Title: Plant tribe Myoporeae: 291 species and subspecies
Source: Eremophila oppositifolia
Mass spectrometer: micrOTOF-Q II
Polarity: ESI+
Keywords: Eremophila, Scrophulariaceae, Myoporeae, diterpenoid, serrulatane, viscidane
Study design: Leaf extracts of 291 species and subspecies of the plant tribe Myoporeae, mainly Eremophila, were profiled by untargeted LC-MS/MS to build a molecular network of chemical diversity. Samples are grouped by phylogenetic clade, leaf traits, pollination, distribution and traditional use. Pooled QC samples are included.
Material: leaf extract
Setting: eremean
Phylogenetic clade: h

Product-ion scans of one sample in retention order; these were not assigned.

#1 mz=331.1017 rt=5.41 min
131.049 | 100; 103.052 | 15; 132.053 | 12; 121.098 | 8; 93.067 | 4;
91.052 | 3; 149.091 | 3; 165.054 | 3; 81.069 | 3; 225.134 | 3;
175.141 | 2; 69.042 | 2; 71.012 | 2; 81.032 | 2; 147.043 | 2;
183.061 | 2; 119.054 | 2; 104.058 | 2; 135.119 | 2

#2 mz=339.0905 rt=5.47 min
177.055 | 100; 145.026 | 45; 178.055 | 14; 69.032 | 9; 117.029 | 5;
219.135 | 5; 223.042 | 5; 127.039 | 5; 81.035 | 5

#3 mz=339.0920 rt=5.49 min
177.055 | 100; 145.028 | 34; 81.032 | 15; 178.057 | 11; 69.032 | 6;
192.097 | 5; 218.086 | 5; 85.027 | 4; 175.127 | 4; 137.098 | 4

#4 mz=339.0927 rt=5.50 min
177.053 | 100; 145.025 | 36; 178.054 | 12; 146.029 | 5; 117.033 | 4;
109.030 | 4; 127.072 | 4; 147.042 | 3; 85.025 | 3; 97.036 | 3;
69.033 | 3; 178.116 | 3; 81.035 | 3; 85.059 | 3; 137.076 | 3

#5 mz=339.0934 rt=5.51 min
177.055 | 100; 145.029 | 29; 178.061 | 13; 81.033 | 8; 85.028 | 6;
146.032 | 6; 69.034 | 5; 117.034 | 4; 99.042 | 4; 149.062 | 3;
105.034 | 3; 153.068 | 3; 211.055 | 3

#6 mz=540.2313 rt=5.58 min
177.053 | 100; 202.142 | 29; 339.112 | 12; 178.057 | 12; 184.134 | 9;
321.092 | 5; 340.111 | 4; 203.153 | 4; 311.146 | 2; 337.106 | 2;
195.067 | 2; 167.148 | 2; 145.035 | 2; 165.059 | 2; 123.039 | 2;
279.118 | 2; 122.025 | 2; 341.133 | 2; 365.184 | 2; 261.067 | 2

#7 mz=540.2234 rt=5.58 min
177.054 | 100; 202.145 | 36; 339.104 | 18; 184.135 | 13; 540.228 | 12;
178.056 | 12; 321.099 | 7; 340.141 | 6; 203.152 | 5; 204.149 | 5;
167.104 | 4; 364.196 | 3; 195.066 | 3; 131.039 | 3; 156.136 | 3;
121.094 | 3; 165.061 | 3; 183.064 | 3; 200.136 | 3; 494.250 | 3;
341.113 | 2; 155.074 | 2; 167.063 | 2; 163.032 | 2; 202.218 | 2;
124.054 | 2; 321.210 | 2; 365.191 | 2

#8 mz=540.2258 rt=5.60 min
177.055 | 100; 202.145 | 43; 184.136 | 13; 339.108 | 10; 167.107 | 7;
364.190 | 7; 178.060 | 7; 145.027 | 7; 149.104 | 6; 163.036 | 5;
157.145 | 5; 311.153 | 5; 225.068 | 5; 183.065 | 5; 177.122 | 5;
203.152 | 4; 130.085 | 4; 365.180 | 4; 84.079 | 3; 309.117 | 3;
195.064 | 3; 333.140 | 3; 147.036 | 3; 219.135 | 3

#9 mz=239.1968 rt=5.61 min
180.174 | 100; 181.172 | 17; 70.063 | 10; 72.083 | 10; 99.044 | 9;
105.078 | 6; 110.102 | 5

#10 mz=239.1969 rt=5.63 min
180.172 | 100; 109.102 | 13; 72.079 | 13; 110.096 | 10; 181.175 | 8;
67.074 | 6; 133.101 | 5; 81.069 | 5; 86.058 | 5; 137.094 | 4;
108.082 | 4

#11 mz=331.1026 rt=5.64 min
131.049 | 100; 103.053 | 17; 132.052 | 11; 77.043 | 3; 81.069 | 3;
133.058 | 3; 82.077 | 2; 149.100 | 2; 147.038 | 2; 81.035 | 2;
121.110 | 2; 119.046 | 2; 184.063 | 2; 95.057 | 2; 93.066 | 2;
165.056 | 1; 228.066 | 1

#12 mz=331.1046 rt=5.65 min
131.049 | 100; 103.055 | 12; 132.050 | 12; 81.067 | 4; 81.030 | 2;
77.037 | 2; 91.054 | 2; 105.072 | 2; 79.950 | 2; 119.053 | 2;
149.095 | 2; 165.053 | 2; 85.026 | 2; 121.102 | 2; 104.058 | 2;
107.047 | 1; 147.069 | 1
